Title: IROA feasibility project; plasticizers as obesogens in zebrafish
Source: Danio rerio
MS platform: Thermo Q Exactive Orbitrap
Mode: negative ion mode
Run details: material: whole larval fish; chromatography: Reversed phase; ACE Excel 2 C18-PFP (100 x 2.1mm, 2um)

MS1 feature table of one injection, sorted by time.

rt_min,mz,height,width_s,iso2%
7.56,162.839,2.9e4,13,-
7.56,92.007,7.2e4,3,-
7.56,203.056,2.1e4,3,-
7.57,92.025,9.0e4,11,-
7.57,360.055,4.3e4,2,-
7.57,140.986,4.1e4,71,-
7.57,293.075,1.5e5,2,-
7.57,95.025,5.2e4,6,-
7.57,324.059,3.0e4,2,-
7.58,136.051,1.2e5,99,-
7.58,172.097,4.8e4,2,-
7.58,91.030,2.2e4,7,-
7.58,222.077,3.1e4,2,-
7.58,378.919,2.7e4,13,-
7.59,158.979,8.6e4,80,-
7.59,245.103,8.0e4,2,-
7.60,131.071,4.2e4,3,-
7.60,88.966,2.2e4,7,-
7.60,104.954,4.8e4,15,-
7.61,166.924,5.0e4,15,-
7.61,176.960,3.3e4,80,-
7.61,263.113,3.3e4,2,-
7.61,316.946,2.3e4,13,-
7.62,248.960,7.6e4,14,-
7.62,215.092,2.4e4,4,-
7.62,91.030,2.2e4,2,-
7.62,129.976,4.4e4,14,-
7.63,342.076,7.2e4,4,-
7.63,291.079,3.5e4,1,-
7.63,119.947,2.9e4,7,-
7.63,404.047,2.5e4,2,-
7.64,264.060,1.5e5,3,35
7.64,127.051,7.9e4,91,-
7.64,110.036,6.7e4,109,-
7.64,134.036,6.5e4,77,-
7.64,187.061,5.9e4,2,-
7.64,273.083,3.6e4,3,-
7.64,130.041,3.3e4,21,-
7.64,228.082,2.8e4,1,-
7.64,150.067,2.7e4,8,-
7.64,157.062,2.0e4,13,-
7.64,184.072,2.0e4,11,-
7.64,116.035,1.0e5,117,-
7.64,92.007,8.5e4,6,-
7.64,148.051,5.6e4,71,-
7.64,95.025,5.1e4,16,-
7.64,243.087,4.8e4,2,-
7.64,231.087,4.7e4,2,-
7.64,163.063,4.0e4,77,-
7.64,432.173,3.2e4,2,-
7.64,119.025,3.2e4,79,-
7.64,503.176,3.1e4,2,-
7.64,326.060,2.5e4,1,-
7.64,280.102,2.3e4,1,-
7.64,511.198,9.4e4,3,-
7.64,96.960,5.5e4,22,-
7.64,672.302,4.2e4,2,-
7.64,117.019,4.1e4,2,-
7.64,498.167,3.3e4,1,-
7.64,434.184,2.9e4,1,-
7.64,504.178,2.6e4,2,-
7.65,505.181,1.4e5,2,-
7.65,212.112,1.4e5,2,-
7.65,442.205,1.4e5,2,-
7.65,252.106,1.2e5,2,-
7.65,242.078,1.1e5,2,-
7.65,116.050,1.0e5,2,-
7.65,214.447,1.0e5,2,-
7.65,674.298,8.9e4,2,-
7.65,271.069,6.2e4,3,-
7.65,666.283,6.1e4,1,-
7.65,213.798,6.1e4,1,-
7.65,206.410,5.2e4,1,-
7.65,80.974,4.2e4,55,-
7.65,681.320,4.0e4,2,-
7.65,244.074,3.8e4,2,-
7.65,318.079,3.6e4,3,-
7.65,169.126,3.5e4,2,-
7.65,293.114,3.0e4,1,-
7.65,185.082,2.9e4,2,-
7.65,161.082,2.1e4,2,-
7.65,418.209,1.5e5,2,-
7.65,132.995,8.9e4,2,-
7.65,259.119,8.8e4,2,-
7.65,89.991,8.8e4,19,-
7.65,326.096,7.1e4,3,-
7.65,124.051,6.9e4,102,-
7.65,133.014,6.6e4,2,-
7.65,181.014,6.5e4,2,-
7.65,430.244,6.2e4,2,-
7.65,273.098,6.2e4,2,-
7.65,312.095,5.8e4,2,-
7.65,410.191,5.8e4,2,-
7.65,76.030,4.9e4,2,-
7.65,94.980,4.4e4,2,-
7.65,412.203,4.3e4,1,-
7.65,497.160,4.0e4,2,-
7.65,152.100,3.8e4,1,-
7.65,673.303,3.4e4,1,-
7.65,449.221,3.2e4,2,-
7.65,228.099,3.2e4,1,-
7.65,131.998,2.7e4,2,-
7.65,233.102,2.3e4,3,-
7.65,229.071,2.3e4,3,-
7.65,125.036,1.5e5,97,-
7.65,252.093,9.1e4,2,-
7.65,99.019,8.9e4,27,-
7.65,213.788,7.7e4,2,-
7.65,140.047,6.7e4,94,-
7.65,440.191,6.6e4,2,-
7.65,682.314,6.6e4,2,-
7.65,688.338,6.3e4,2,-
7.65,427.239,4.3e4,2,-
7.65,230.114,4.0e4,2,-
7.65,690.271,3.6e4,1,-
7.65,215.001,3.4e4,2,-
7.65,205.789,3.1e4,1,-
7.65,287.114,2.7e4,2,-
7.65,294.085,2.6e4,2,-
7.65,249.092,2.5e4,1,-
7.65,241.072,2.3e4,2,-
7.65,742.284,2.2e4,2,-
7.66,152.047,1.4e5,85,-
7.66,344.183,1.3e5,2,-
7.66,519.216,9.9e4,3,-
7.66,680.317,9.9e4,2,-
7.66,280.105,6.0e4,1,-
7.66,334.079,4.8e4,3,-
7.66,512.198,4.4e4,2,-
7.66,236.102,3.9e4,3,-
7.66,120.057,3.7e4,91,-
7.66,271.141,3.4e4,2,-
7.66,210.973,3.3e4,3,-
7.66,131.036,3.2e4,8,-
7.66,179.057,3.2e4,3,-
7.66,473.220,2.7e4,1,-
7.66,193.073,2.7e4,62,-
7.66,284.111,2.7e4,2,-
7.66,149.046,2.6e4,18,-
7.66,259.082,2.4e4,2,-
7.66,467.201,2.4e4,1,-
7.66,118.041,2.1e4,72,-
7.66,459.184,2.1e4,2,-
7.66,368.058,2.0e4,3,-
7.66,459.259,8.9e4,2,-
7.66,164.047,6.2e4,63,-
7.66,481.240,4.6e4,1,-
7.66,310.107,4.0e4,3,-
7.66,217.072,3.0e4,2,-
7.66,312.116,2.9e4,2,-
7.66,288.120,2.8e4,3,-
7.66,135.031,2.2e4,1,-
7.66,167.046,2.1e4,3,-
7.67,97.004,7.1e4,4,-
7.67,283.111,3.6e4,2,-
7.67,343.073,3.6e4,2,-
7.67,388.066,3.0e4,2,-
7.67,334.047,2.8e4,2,-
7.67,302.090,2.4e4,3,-
7.67,518.211,2.0e4,2,-
7.67,112.999,8.1e4,37,-
7.67,299.097,6.9e4,2,-
7.67,509.186,2.2e4,2,-
7.67,581.184,2.1e4,1,-
7.67,340.066,2.0e4,2,-
7.67,350.093,1.5e5,4,-
7.67,412.064,5.8e4,2,-
7.67,360.049,3.9e4,3,-
7.67,242.113,3.2e4,2,-
7.68,202.992,2.4e4,2,-
7.68,418.081,2.1e4,2,-
7.68,245.103,1.1e5,2,-
7.69,232.980,2.2e4,1,-
7.69,172.940,3.8e4,26,-
7.69,90.992,3.3e4,8,-
7.70,171.067,3.5e4,2,-
7.71,215.057,2.1e4,3,-
7.71,78.958,2.0e4,37,-
7.71,127.040,4.3e4,3,-
7.71,270.145,4.0e4,2,-
7.71,262.128,3.4e4,2,-
7.72,218.946,6.6e4,35,-
7.73,201.077,6.4e4,2,-
7.73,91.030,2.1e4,7,-
7.76,198.936,9.0e4,50,-
7.76,226.928,2.2e4,49,-
7.79,155.991,3.1e4,35,-
7.79,240.928,3.0e4,26,-
7.80,146.961,1.6e5,50,-
7.80,131.071,4.3e4,3,-
7.80,185.082,2.2e4,3,-
7.81,121.052,2.5e4,46,-
7.81,107.036,4.4e4,94,-
7.82,226.119,1.5e5,2,-
7.82,218.101,5.9e4,2,-
7.82,137.024,3.8e4,3,-
7.83,203.056,3.0e4,3,-
7.83,170.943,2.5e4,50,-
7.84,201.077,5.8e4,3,-
7.84,203.092,2.8e4,3,-
7.84,143.071,2.2e4,3,-
7.85,95.025,3.9e4,23,-
7.86,181.048,4.2e4,2,-
7.86,521.212,3.1e4,2,-
7.86,227.093,2.3e4,2,-
7.87,372.902,2.1e4,26,-
7.88,158.082,4.4e4,2,-
7.88,231.932,2.0e4,50,-
7.90,112.989,5.3e4,24,-
7.90,98.024,5.0e4,9,-
7.90,125.061,4.5e4,2,-
7.90,160.842,3.6e4,25,-
7.90,178.978,2.5e4,46,-
7.90,169.051,5.0e4,2,-
7.90,162.839,3.0e4,25,-
7.93,137.024,1.1e5,2,-
7.94,188.994,2.1e4,3,-
7.94,260.125,6.2e4,2,-
7.94,171.066,5.4e4,2,-
7.94,192.030,4.2e4,2,-
7.94,252.107,2.7e4,2,-
7.94,239.054,2.1e4,2,-
7.95,127.077,8.2e4,2,-
7.96,96.960,4.9e4,9,-
7.98,190.928,1.3e5,50,-
7.98,146.939,1.2e5,50,-
7.99,215.056,2.3e4,2,-
8.02,185.027,1.1e5,3,5
8.02,215.092,5.8e4,3,-
8.02,378.919,3.5e4,25,-
8.03,121.030,1.4e5,3,-
8.03,185.082,3.5e4,3,-
8.03,289.129,2.7e4,3,-
8.03,233.006,2.6e4,3,-
8.05,227.132,2.5e4,2,-
8.05,98.024,4.6e4,21,-
8.06,168.145,7.5e4,2,-
8.09,243.087,2.8e4,3,-
8.09,331.139,2.4e4,3,-
8.09,90.998,2.2e4,20,-
8.10,158.082,1.2e5,4,-
8.10,280.966,4.8e4,3,-
8.11,348.953,2.7e4,2,-
8.11,127.076,1.0e5,2,-
8.11,87.008,5.0e4,30,-
8.11,239.054,4.2e4,2,-
8.12,171.066,8.6e4,2,-
8.12,112.999,7.6e4,41,-
8.12,92.025,6.4e4,2,-
8.12,287.114,2.0e4,3,-
8.12,362.095,1.5e5,2,-
8.12,217.095,1.1e5,2,-
8.12,354.076,6.1e4,2,-
8.12,424.065,5.7e4,2,-
8.12,254.078,5.5e4,2,-
8.12,264.107,5.2e4,2,-
8.12,119.947,4.1e4,7,-
8.12,276.060,4.1e4,2,-
8.12,467.210,4.1e4,2,-
8.12,437.210,3.9e4,2,-
8.12,203.092,3.6e4,3,-
8.12,529.181,2.9e4,2,-
8.12,311.097,2.9e4,2,-
8.12,305.162,2.4e4,2,-
8.12,416.047,2.4e4,2,-
8.12,116.050,2.2e4,2,-
8.12,444.225,2.2e4,1,-
8.12,438.213,2.1e4,1,-
8.13,215.082,1.5e5,2,-
8.13,272.124,1.3e5,2,-
8.13,262.096,1.1e5,2,-
8.13,284.079,9.1e4,2,30
8.13,348.058,8.5e4,2,-
8.13,293.103,7.5e4,2,-
8.13,181.126,4.7e4,2,-
8.13,166.022,4.3e4,2,-
8.13,475.229,3.8e4,2,-
8.13,124.077,3.7e4,2,-
8.13,264.093,3.7e4,2,-
8.13,452.242,3.5e4,2,-
8.13,537.198,3.1e4,2,-
8.13,224.112,2.8e4,2,-
8.13,352.065,2.2e4,2,-
8.13,372.050,2.2e4,2,-
8.13,543.216,2.1e4,2,-
8.13,430.080,2.0e4,3,-
8.13,283.068,2.0e4,2,-
8.13,303.144,1.9e4,2,-
8.13,227.115,2.3e4,2,-
8.13,226.474,2.1e4,2,-
8.13,187.062,1.9e4,3,-
8.14,255.087,7.8e4,2,-
8.14,169.051,2.7e4,2,-
8.15,129.976,5.8e4,49,-
8.15,185.027,3.1e4,2,-
8.15,283.081,2.3e4,2,-
8.15,197.963,2.8e4,49,-
8.16,213.963,3.9e4,2,-
8.17,157.051,1.9e4,3,-
8.17,92.025,6.5e4,3,-
8.17,466.182,2.8e4,2,-
8.18,104.954,5.8e4,49,-
8.18,254.114,1.0e5,2,-
8.18,246.096,4.4e4,3,-
8.19,166.924,5.9e4,49,-
8.19,331.139,2.3e4,3,-
8.19,233.006,2.5e4,3,-
8.19,176.952,2.2e4,49,-
8.20,289.129,4.4e4,3,-
8.20,279.100,2.5e4,2,-
8.21,185.082,4.4e4,3,-
8.21,215.092,1.1e5,2,-
8.21,273.098,3.2e4,3,-
8.23,168.145,1.2e5,2,-
8.23,95.025,2.9e4,12,-
8.25,254.100,2.1e4,2,-
8.25,145.087,4.5e4,2,-
8.25,229.107,5.4e4,3,-
8.26,194.113,3.1e4,2,-
8.27,240.135,3.3e4,2,-
8.27,262.101,2.0e4,2,-
8.29,255.086,6.3e4,2,-
8.29,243.124,2.5e4,2,-
8.29,219.893,2.0e4,16,-
8.31,78.958,1.9e4,13,-
8.31,92.025,6.2e4,8,-
8.31,257.104,5.2e4,2,-
8.32,175.959,9.2e4,50,-
8.32,164.957,7.0e4,50,-
8.33,304.914,7.5e4,22,-
8.33,331.139,3.0e4,2,-
8.34,247.119,7.4e4,2,-
8.34,112.989,5.4e4,22,-
8.36,242.114,4.6e4,2,-
8.36,234.096,2.1e4,2,-
8.36,92.025,5.8e4,3,-
8.37,158.979,1.0e5,50,-
8.37,316.946,3.8e4,21,-
8.37,159.066,2.9e4,3,-
8.37,232.915,3.1e4,21,-
8.38,102.956,1.5e5,50,-
8.39,140.986,5.6e4,50,-
8.40,317.123,8.3e4,3,-
8.40,307.094,2.1e4,2,27
8.40,310.930,7.6e4,21,-
8.41,215.092,3.4e4,3,-
8.42,92.025,5.9e4,1,-
8.42,185.082,5.7e4,3,-
8.42,207.011,3.0e4,2,-
8.42,238.931,2.0e4,21,-
8.43,98.024,3.2e4,9,-
8.44,217.108,2.8e4,3,-
8.44,242.114,7.4e4,2,-
8.44,92.025,5.5e4,3,-
8.44,234.096,3.9e4,2,-
8.44,329.160,2.4e4,3,-
8.44,372.902,2.2e4,21,-
8.45,375.166,3.3e4,4,-
8.46,187.097,3.1e4,8,-
8.46,365.136,2.5e4,4,-
8.46,248.960,9.9e4,22,-
8.47,259.155,3.1e4,2,-
8.47,378.919,3.9e4,20,-
8.47,90.998,2.2e4,8,-
8.48,146.966,2.1e4,41,-
8.49,273.098,4.6e4,2,-
8.49,93.007,3.7e4,106,-
8.49,170.871,3.5e4,1,-
8.49,172.868,2.4e4,1,-
8.49,126.881,2.0e4,1,-
8.49,160.842,1.4e5,1,-
8.49,162.839,1.4e5,1,-
8.49,164.836,4.7e4,1,-
8.49,312.023,2.5e4,1,-
8.49,217.108,2.4e4,2,-
8.49,228.994,2.2e4,3,-
8.49,172.831,2.1e4,1,-
8.50,290.040,1.5e5,3,-
8.50,71.013,1.4e5,1,-
8.50,231.721,6.0e4,2,-
8.50,531.115,4.4e4,1,-
8.50,384.021,1.3e5,3,-
8.50,92.007,9.9e4,72,-
8.50,257.934,6.5e4,3,-
8.50,158.216,4.9e4,2,-
8.50,317.038,4.8e4,3,-
8.50,93.008,4.3e4,1,-
8.50,510.139,3.3e4,2,-
8.50,330.059,3.1e4,2,-
8.51,241.961,7.6e4,3,-
8.51,361.223,4.4e4,2,-
8.51,306.007,3.3e4,3,-
8.51,742.227,1.2e5,2,-
8.51,736.211,1.0e5,2,-
8.51,344.058,9.5e4,2,-
8.51,503.122,7.1e4,2,-
8.51,159.006,6.4e4,2,-
8.51,525.101,5.8e4,3,-
8.51,132.030,4.1e4,2,-
8.51,73.065,2.0e4,1,-
